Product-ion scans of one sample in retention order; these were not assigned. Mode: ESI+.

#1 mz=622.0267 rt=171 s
622.0310 100
540.0128 13
208.9644 7
269.9341 6
518.9864 6
480.4673 6
476.9831 5
148.9600 4
550.6884 4
167.9359 4
195.0346 4
266.9449 4
286.9328 4
445.0182 4

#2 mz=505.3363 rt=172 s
505.3315 100
471.0070 7
157.9504 7
390.3114 7
133.0105 6
199.0154 6
224.0401 6
325.8951 6
441.4863 6
472.9918 6
338.9831 6
423.9777 6
458.4759 6
491.9175 5

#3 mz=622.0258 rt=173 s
622.0322 100
393.9707 15
477.9894 15
330.9414 8
489.9014 8
540.0166 7
614.9185 7
292.9136 7
349.9637 7
267.9452 7
291.9347 7
187.9649 7
251.0900 7
318.2903 7

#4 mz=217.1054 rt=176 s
217.1067 100
151.9387 17
167.0251 15
157.0072 14
211.0219 13
152.9525 13
149.0176 12
170.0826 11
170.9789 11
174.9913 11
185.0924 10
175.9490 9
148.9895 8
211.9354 8

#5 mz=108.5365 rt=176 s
96.0094 100
87.0047 79
95.0147 42

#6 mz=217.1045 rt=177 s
217.1056 100
193.0102 23
174.9566 19
151.9389 18
157.0101 12
112.9882 11
197.0168 10
147.9867 10
154.9376 10
175.0290 10
133.9263 9
176.9534 9
183.1044 9
83.0850 9

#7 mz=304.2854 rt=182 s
304.2818 100
122.0791 12
302.2554 11
271.0106 10
221.1115 8
227.0310 6
290.9381 6
263.0652 6
206.8180 6
241.0592 5
256.2730 5
190.9568 5
228.8861 5
106.0843 5

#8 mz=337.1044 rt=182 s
290.9996 100
294.0179 74
276.1107 67
279.0814 67
277.1400 62
128.9897 57
297.0390 57
240.8555 55
257.0121 55
262.8890 55
312.9840 55
335.2766 55
164.0238 50
110.0978 48

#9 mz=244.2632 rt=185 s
244.2614 100
206.0401 11
209.0042 11
222.0350 10
80.9511 9
173.0190 9
199.9423 9
152.1046 7
231.0664 7
209.1554 7
95.0495 6
172.9509 6

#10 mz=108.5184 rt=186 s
98.5116 100
96.0079 27
87.0041 22
97.5157 13
96.1863 10
98.7787 5

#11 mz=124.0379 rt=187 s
124.0384 100
78.9959 5

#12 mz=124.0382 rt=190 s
124.0394 100
113.9612 20
90.9450 8
97.0504 5

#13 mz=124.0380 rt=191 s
124.0386 100
80.0483 14
113.9625 9
90.9393 5

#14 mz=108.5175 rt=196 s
87.0037 100
96.0090 98
86.0059 40
77.9952 30
100.0183 25

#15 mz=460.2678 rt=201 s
119.0853 100
415.2154 49
460.2707 43
135.0795 17
281.1410 16
91.0534 8
233.0711 8
173.1180 7
217.0233 7
145.0442 7
300.1087 7
457.3789 6
243.0208 6
365.0442 6

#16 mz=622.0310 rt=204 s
622.0295 100
437.1987 18
539.9972 17
558.0717 10
351.9570 9
159.0730 9
317.3588 8
619.4027 7
162.9131 7
413.9714 7
459.9810 7
405.4481 6
184.9661 6
427.4574 6

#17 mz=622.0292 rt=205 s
622.0307 100
543.5272 10
338.1295 10
333.8665 9
414.9672 9
437.1970 8
300.9116 8
558.5939 8
526.4965 7
166.0647 7
540.0085 7
224.9602 7
259.9908 7
440.0314 7

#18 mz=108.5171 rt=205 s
87.0040 100
95.0111 48
86.0065 41
96.0065 32

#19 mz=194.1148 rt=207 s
167.0684 100
192.0116 54
135.0433 47
170.9684 37
167.0323 36
115.0375 30
149.0584 29
187.9447 29
83.0489 27
83.0722 26
149.0141 26
188.9575 26
151.9746 24
154.9949 24

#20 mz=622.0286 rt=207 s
622.0286 100
264.9299 10
182.9718 8
235.9843 8
539.9652 8
463.0289 8
558.0266 7
477.9931 7
578.0007 7
287.9515 7
475.9897 7
608.5159 7
273.1596 6
378.7880 6

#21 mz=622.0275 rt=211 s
622.0311 100
254.9285 12
249.2681 9
396.8032 9
295.8649 8
393.9634 8
539.9929 8
164.9309 8
464.8034 8
620.1064 8
180.0700 7
194.0989 7
456.9962 7
537.4609 7

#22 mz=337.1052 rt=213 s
337.1053 100
331.2179 24
290.0332 20
150.9668 16
276.9265 16
214.0883 15
228.9206 13
335.1361 13
179.9753 13
219.9789 12
335.1800 12
292.9888 12
136.0859 11
142.0004 11

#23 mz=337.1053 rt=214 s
337.1062 100
309.0600 7
201.0255 6
335.1177 6
179.0040 6
308.0606 6
135.0038 6
174.9963 6
180.9815 6
206.9462 6
292.1917 5
228.9127 5
265.1324 5
167.0256 5

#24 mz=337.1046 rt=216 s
337.1050 100
131.9763 15
335.2407 15
331.2138 13
192.9803 12
235.0025 10
290.9317 10
254.9764 9
141.0245 8
335.2733 8
331.1697 8
184.9449 8
223.0452 8
190.9608 7

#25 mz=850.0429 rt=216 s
808.0020 100
437.1920 48
850.0407 22
438.1977 12
809.0160 11
104.1074 9
807.4208 9
437.1463 8
543.9578 8
563.9650 8
738.7800 7
655.9380 7
787.9730 6
183.1523 6

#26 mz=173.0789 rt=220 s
173.0791 100
150.0185 37
149.9419 25
110.9827 16
132.0038 16
151.9349 14
154.9687 12
116.9729 10
131.9289 10
84.9584 9
127.9736 9
140.9380 9

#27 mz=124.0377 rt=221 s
124.0394 100
88.0239 7
102.9691 5
113.9040 5
121.0368 3

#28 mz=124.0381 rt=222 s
124.0392 100
93.0170 12
80.0513 9

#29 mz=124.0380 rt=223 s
124.0392 100
113.9607 6
90.9486 5

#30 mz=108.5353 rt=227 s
87.0029 100
95.9824 48
86.0057 43
96.0108 43
99.0010 37

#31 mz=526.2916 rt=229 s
526.2881 100
524.2930 22
385.2657 22
355.9785 18
519.9257 16
524.2512 15
420.9695 14
508.2750 14
455.0374 13
481.2339 13
482.2418 13
490.0271 13
509.3180 13
427.4052 12

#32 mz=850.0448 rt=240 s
808.0078 100
850.0464 38
808.9965 34
812.7057 20
115.0344 18
727.8389 17
763.6050 17
155.1938 15
359.9551 15
421.8549 14
377.2258 13
366.9529 13
87.0590 12
509.3404 12

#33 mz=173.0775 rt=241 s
173.0780 100
150.0142 51
132.0055 33
131.9264 14
168.9550 11
110.9145 11
125.9826 10
149.9415 10
166.9901 10
97.1052 9
122.0182 8
133.0484 6
143.0385 5

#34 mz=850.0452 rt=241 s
808.0043 100
675.9886 13
563.9733 13
215.9698 10
790.0485 10
809.0018 9
573.5212 9
214.9101 8
263.0361 8
304.9129 8
678.6591 7
367.1313 7
215.1870 7
257.9535 7

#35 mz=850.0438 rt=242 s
808.0027 100
850.0476 41
809.0256 18
807.9171 13
411.9379 12
129.1008 11
734.9044 10
772.4214 8
183.9521 8
197.0871 8
675.9812 8
695.9956 8
215.1332 8
352.0758 8

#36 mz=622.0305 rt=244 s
622.0257 100
475.9949 16
247.9307 13
539.9963 12
348.8737 10
449.2180 9
502.9131 9
466.0187 9
243.9415 9
225.9333 8
558.0188 8
430.8558 8
578.9225 8
522.0005 7

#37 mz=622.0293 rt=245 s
622.0281 100
540.0043 20
331.9612 12
413.5071 8
484.5491 8
336.0121 7
413.9652 7
477.9786 7
591.5711 7
373.9700 7
477.0440 7
477.9101 6
534.8831 6
157.0064 6

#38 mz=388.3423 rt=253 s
129.0906 100
388.3439 99
197.0370 13
158.9683 12
334.8655 11
202.9242 10
324.9731 10
130.0886 10
204.1660 10
352.9084 10
292.9837 9
363.7197 9
157.0200 8
318.9656 8

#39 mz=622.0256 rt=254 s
622.0305 100
285.9520 11
303.9439 9
351.9569 9
619.4008 8
494.0368 8
584.2256 8
175.0363 6
249.9020 6
252.9363 6
328.8471 6
531.7844 6
83.0478 6
366.8729 6

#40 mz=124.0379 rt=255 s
124.0359 100
99.9475 10
80.0453 9
84.9607 8

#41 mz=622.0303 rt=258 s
622.0287 100
619.3557 12
560.7609 7
443.9360 6
208.9709 5
576.0143 5
516.3250 5
476.1775 5
373.9669 5
557.9597 5
167.9241 5
329.9642 5
391.9750 5
440.9276 5

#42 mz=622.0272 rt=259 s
622.0290 100
619.3704 19
540.0042 17
620.3781 11
524.9235 8
475.9868 8
394.9524 7
246.9354 7
217.8233 6
538.7296 6
570.5706 6
242.2885 6
487.0051 5
230.9892 5

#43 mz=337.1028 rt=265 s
169.0136 100
291.1278 98
308.9084 98
218.0080 85
258.8437 82
82.0744 80
138.1467 77
165.0949 77
99.9857 70
151.0660 63
207.0535 63
271.0480 60
296.9919 58
251.9066 55

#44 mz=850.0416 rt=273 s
808.0017 100
850.0451 59
808.9968 39
282.1169 18
675.9799 16
713.0982 16
733.9265 16
788.9523 15
368.9739 15
281.1729 14
302.0058 13
560.9413 13
368.1780 13
529.6884 13

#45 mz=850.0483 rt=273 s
807.9896 100
850.0483 37
808.9946 20
543.9667 18
485.8989 15
563.9769 14
662.2802 13
515.9853 12
808.9248 11
436.9037 11
532.0352 11
646.9395 11
757.1793 10
372.9938 10

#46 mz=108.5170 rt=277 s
87.0038 100
77.9974 23
95.0308 23
95.0114 19
98.0131 13
90.9483 12

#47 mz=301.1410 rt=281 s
301.1380 100
121.1100 14
246.9975 14
244.1290 14
275.0374 13
243.9480 12
150.9886 11
183.1385 10
257.8812 9
84.9600 9
207.0695 9
151.0052 9
192.9879 9
169.0280 8

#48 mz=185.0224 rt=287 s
161.9715 100
143.9949 80
117.9772 67
180.0190 50
125.9856 48
179.9798 47
162.0073 40
143.9558 34
116.9713 29
181.9468 27
144.9971 24
84.9622 22
160.9979 20
166.0133 20

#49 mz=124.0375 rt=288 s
124.0395 100
99.9466 6

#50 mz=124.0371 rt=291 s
124.0382 100
123.0554 51
123.0920 22
124.0823 16
124.0603 9
123.0155 4

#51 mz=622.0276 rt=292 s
622.0287 100
244.9238 11
333.9486 10
540.0020 10
231.1032 9
279.9202 8
311.9283 8
482.3102 7
602.5831 7
620.3715 7
370.9057 7
267.9395 7
321.0178 7
372.8950 7

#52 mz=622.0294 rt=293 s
622.0256 100
540.0074 13
490.8755 9
245.8919 8
243.9403 7
477.9876 7
558.0300 7
274.9292 7
208.9641 6
308.9324 5
248.9240 5
300.9925 5
458.9598 5
316.7992 5

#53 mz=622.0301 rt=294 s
622.0313 100
393.9774 9
331.9579 8
619.8396 7
289.9660 7
411.9813 7
443.9304 7
553.9776 7
537.2390 6
287.9421 6
345.9731 6
367.1041 6
619.9764 6
348.8971 6

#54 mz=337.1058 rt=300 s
337.1043 100
284.9446 17
318.0848 16
290.0704 15
301.9272 14
297.0864 13
294.1310 12
332.2274 12
319.0213 12
229.9193 11
237.8475 11
153.0510 11
271.8635 10
166.9044 10

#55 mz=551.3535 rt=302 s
551.3553 100
549.3071 19
548.3015 19
115.9629 17
465.2483 11
528.4964 10
407.8775 10
352.1956 9
527.9957 9
461.2645 9
529.1964 8
467.8376 7
206.9400 7
350.9920 7

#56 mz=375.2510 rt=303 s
375.2496 100
312.9994 12
297.9426 8
204.9580 7
262.0016 7
357.3022 7
158.9313 7
315.1505 6
317.1385 6
290.8747 5
288.9981 5
317.2081 5
306.9926 5
315.1933 5

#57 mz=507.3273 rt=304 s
507.3282 100
128.9497 7
167.0813 6
263.9462 6
370.8961 5
329.1848 5
402.9285 5
504.3008 5
481.5560 5
419.2485 5
128.9668 4
156.9824 4
193.0008 4
217.9675 4

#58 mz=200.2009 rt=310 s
200.1993 100
176.0050 17
134.9715 14
153.9542 10
84.9601 9
119.9920 9
176.9575 9
102.9783 8
156.9816 5

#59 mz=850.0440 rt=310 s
807.9980 100
809.0019 14
695.9899 10
809.9916 9
477.0607 9
761.6841 9
501.0104 8
278.9490 7
482.7224 7
282.1484 7
770.7122 7
223.1237 7
496.9169 7
529.8132 7

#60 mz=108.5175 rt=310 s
95.0109 100
96.0150 74
98.0234 56
104.0172 53

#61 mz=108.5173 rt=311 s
87.0042 100
95.0126 25
97.9915 22
95.0269 16

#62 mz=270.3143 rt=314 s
270.3124 100
98.0974 16
219.9903 14
237.9845 13
99.9849 13
233.9859 12
146.9843 9
154.9507 9
170.1531 9
251.9911 9
252.0831 9
208.9616 8
231.8724 8
227.8505 6

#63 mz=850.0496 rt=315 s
808.0002 100
850.0505 39
809.0102 16
675.9899 15
639.9509 13
153.0007 8
360.6840 8
635.9748 8
785.9692 8
679.4283 7
704.6130 7
748.8542 7
379.2005 7
527.2515 7

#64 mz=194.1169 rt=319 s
192.0150 100
89.0572 98
135.0308 96
136.0460 90
164.0759 76
170.9714 67
172.1154 67
128.9885 57
171.1061 57
167.9538 45
165.0109 39
158.9979 33

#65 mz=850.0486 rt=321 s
807.9885 100
850.0392 93
315.9446 16
808.9828 15
741.8597 15
715.6194 14
778.6671 13
299.9315 12
357.8051 12
175.9913 12
654.7230 12
675.9829 12
760.9926 11
270.1076 10

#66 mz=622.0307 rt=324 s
622.0272 100
539.9931 10
493.1333 9
428.7710 8
515.5626 8
492.0939 8
309.8433 7
462.7458 7
557.9657 7
238.9916 7
264.9275 7
522.0233 7
550.0076 7
269.1408 6

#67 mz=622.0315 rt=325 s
622.0297 100
506.1510 12
582.4318 9
349.1843 9
559.2090 8
217.0622 8
248.9114 8
331.9523 8
477.9811 8
462.8084 7
313.9452 7
390.8877 7
558.0063 7
479.9615 7

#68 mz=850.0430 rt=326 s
807.9985 100
850.0483 79
675.9838 17
473.9522 15
809.0176 12
655.9733 11
456.8413 10
675.3220 10
807.6589 10
831.1024 9
744.8758 9
185.9509 8
460.0003 8
759.5820 8

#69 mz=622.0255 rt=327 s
622.0249 100
619.3777 16
465.8783 10
350.9596 10
493.1287 9
245.9339 8
261.0237 8
377.8663 7
374.0136 7
320.8821 7
519.8135 7
278.1078 6
457.9794 6
292.8928 6

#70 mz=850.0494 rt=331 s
807.9977 100
809.0113 32
675.9800 19
850.0560 15
411.9431 11
677.0046 10
245.9359 9
730.6631 9
763.9682 9
451.9581 9
482.8092 9
583.5523 9
730.7370 9
350.8326 8

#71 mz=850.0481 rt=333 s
807.9965 100
850.0492 49
523.9580 26
451.9502 19
641.0472 19
543.9630 18
675.7598 17
675.9673 16
808.9920 16
256.9655 15
245.9375 12
340.9323 12
246.9445 10
317.9853 10

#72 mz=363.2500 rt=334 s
363.2517 100
315.9516 17
133.0288 15
99.1149 15
275.9789 14
230.9330 14
229.0875 12
296.9586 12
321.2500 12
192.8820 11
196.9384 11
83.0187 11
324.9718 10
149.0244 10

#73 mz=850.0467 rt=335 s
807.9937 100
809.0160 25
359.9464 14
462.5301 12
680.9759 12
846.8253 10
197.0625 9
341.0401 9
462.8422 9
563.9564 9
751.4077 9
792.5792 9
751.2667 8
276.9726 8

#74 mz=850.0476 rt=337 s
808.0002 100
850.0428 26
809.0194 24
287.9978 15
656.9782 11
245.9487 11
694.0120 10
681.4651 9
240.9341 9
213.0859 9
747.5652 9
316.7290 8
495.0522 8
563.9308 8

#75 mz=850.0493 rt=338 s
807.9973 100
850.0544 31
809.0140 13
543.9642 13
655.9710 13
693.9868 13
658.3406 12
543.9365 9
272.3306 9
563.9678 9
720.9881 9
599.3487 9
676.9618 9
803.4853 9

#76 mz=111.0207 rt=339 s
96.0093 100
88.0068 60
100.0140 60
87.0022 59
106.0121 51
90.9463 41
109.0398 38
79.0160 30
109.0182 28
99.0106 27
97.0079 26
108.0132 24
105.0154 22
108.8955 22

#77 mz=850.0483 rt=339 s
807.9949 100
850.0406 43
808.9977 14
810.0178 14
254.1824 10
539.3170 10
309.9159 10
442.8850 9
753.4372 9
639.7151 9
250.9014 9
403.6964 9
460.9629 9
239.9822 8

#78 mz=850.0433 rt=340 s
807.9996 100
850.0458 55
769.9592 17
675.9772 14
808.9267 12
809.0265 11
266.9362 11
256.9734 11
828.8970 10
679.6319 10
695.9989 10
235.9617 9
302.1067 9
789.3269 9

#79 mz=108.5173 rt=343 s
96.0082 100
106.0133 71
87.0044 55

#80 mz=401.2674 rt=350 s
399.3067 100
268.0224 14
186.9958 12
163.0076 11
279.8813 11
282.9196 10
357.2336 10
203.9195 10
278.8524 9
173.0785 9
200.9431 9
249.1857 9
379.9822 8
258.9091 8

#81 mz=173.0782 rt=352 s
173.0781 100
132.0042 18
133.9256 18
105.0638 16
125.9900 16
169.0530 15
151.0117 14
154.9379 14
168.0229 14
90.8994 10

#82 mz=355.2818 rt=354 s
355.2796 100
331.3030 49
85.0981 17
210.9335 16
353.3029 15
145.1056 14
322.9473 14
202.9900 13
299.9860 13
310.9446 13
121.0669 12
171.0312 12
344.9198 12
131.0904 12

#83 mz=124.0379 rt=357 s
124.0384 100
106.0285 8
113.9596 5

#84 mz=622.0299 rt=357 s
622.0241 100
540.0020 11
619.4437 9
227.9280 9
175.0063 9
605.8986 9
182.0977 8
333.9462 8
518.9158 7
524.9975 7
202.9791 6
279.9818 6
413.9798 6
533.8958 6

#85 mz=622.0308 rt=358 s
622.0250 100
540.0070 13
475.9750 12
119.9614 11
458.2712 9
593.3021 9
331.9563 9
266.9203 8
289.2081 8
353.9566 8
594.5358 8
391.9725 7
555.0279 7
269.9376 7

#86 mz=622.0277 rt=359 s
622.0308 100
474.9969 12
569.0013 11
540.0025 10
334.0191 9
396.0421 9
569.7930 9
248.0071 8
257.8943 8
291.9371 8
164.9561 7
245.9434 7
269.0604 7
285.9518 7

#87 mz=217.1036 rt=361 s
217.1049 100
153.9361 24
134.9342 17
159.0172 16
136.9239 13
163.0513 12
171.9857 9
105.0331 9
193.0035 8
193.2010 7
133.9281 5

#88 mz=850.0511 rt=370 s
807.9996 100
850.0479 29
809.0051 23
675.9761 17
328.9709 16
398.2291 11
563.9737 11
574.0214 10
561.8418 9
582.3516 9
807.9287 9
846.5823 9
123.0474 8
546.1234 8

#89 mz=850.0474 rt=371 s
807.9926 100
850.0348 40
563.9678 18
675.9469 16
234.9327 11
548.7782 11
87.0361 9
543.9689 9
394.9206 9
655.9673 9
805.5402 9
807.8989 9
226.9600 8
366.8622 8

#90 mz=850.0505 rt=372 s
807.9992 100
850.0441 38
808.9966 21
267.9713 17
675.9899 15
339.9357 14
664.0247 12
808.9073 11
87.0417 10
90.9743 10
564.7778 10
711.3335 10
164.0666 10
185.0640 9

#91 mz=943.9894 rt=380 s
943.9880 100
521.5768 16
123.0599 13
836.3377 13
452.7391 12
616.7972 12
942.4692 12
274.0673 12
508.8839 12
650.5984 12
742.6399 12
758.6890 12
544.9427 11
385.1270 11

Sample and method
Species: Mus musculus
MS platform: maXis
Preparation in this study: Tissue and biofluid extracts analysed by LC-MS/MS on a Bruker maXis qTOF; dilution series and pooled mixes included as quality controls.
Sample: material: fluid; treatment: poly I:C, Streptococcus
Dataset: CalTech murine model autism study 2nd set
